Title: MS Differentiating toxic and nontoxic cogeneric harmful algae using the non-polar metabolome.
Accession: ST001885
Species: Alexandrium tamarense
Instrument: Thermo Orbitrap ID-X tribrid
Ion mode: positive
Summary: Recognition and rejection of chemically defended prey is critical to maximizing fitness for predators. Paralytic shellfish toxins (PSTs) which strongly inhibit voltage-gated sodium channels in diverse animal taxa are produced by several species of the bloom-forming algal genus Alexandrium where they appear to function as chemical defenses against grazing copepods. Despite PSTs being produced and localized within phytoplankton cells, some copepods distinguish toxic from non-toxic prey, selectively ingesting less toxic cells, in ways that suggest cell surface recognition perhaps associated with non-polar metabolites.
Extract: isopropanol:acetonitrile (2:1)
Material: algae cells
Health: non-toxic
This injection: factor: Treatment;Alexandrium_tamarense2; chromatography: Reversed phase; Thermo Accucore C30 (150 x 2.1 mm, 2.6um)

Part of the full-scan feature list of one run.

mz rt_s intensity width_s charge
887.616 402 2.2e6 3 1
990.755 402 1.4e6 3 1
911.617 402 1.3e6 3 1
898.714 402 1.2e6 8 1
910.714 402 1.1e6 7 1
806.687 402 1.0e6 2 1
904.761 402 7.5e5 3 1
894.661 403 3.9e6 3 1
994.723 403 1.7e6 3 1
698.572 403 8.1e5 4 -
872.698 403 7.8e5 8 1
806.630 403 4.5e6 4 1
742.598 403 3.4e6 4 1
1332.913 403 2.2e6 3 1
948.729 403 2.0e6 8 1
783.648 403 1.1e6 6 -
974.673 403 7.7e5 7 1
1824.451 404 1.4e6 3 1
768.614 404 9.0e5 4 1
883.721 404 7.9e5 4 -
664.588 404 1.6e6 4 1
1761.403 404 1.4e6 3 1
1799.290 404 1.0e6 3 1
1118.787 405 5.0e6 3 1
680.703 405 3.4e6 4 1
694.719 405 2.7e6 4 1
950.802 405 2.7e6 4 1
782.645 405 1.5e6 6 -
1047.818 405 9.3e5 4 1
812.698 405 5.1e6 3 1
892.724 405 4.9e6 4 1
936.786 405 4.0e6 4 1
962.802 405 2.6e6 4 1
1001.541 405 1.5e6 3 1
884.698 405 1.3e6 5 1
968.758 405 1.2e6 6 1
1020.738 405 9.8e5 3 1
1777.356 405 7.8e5 5 1
820.703 405 7.2e5 5 -
1094.787 406 4.8e6 3 1
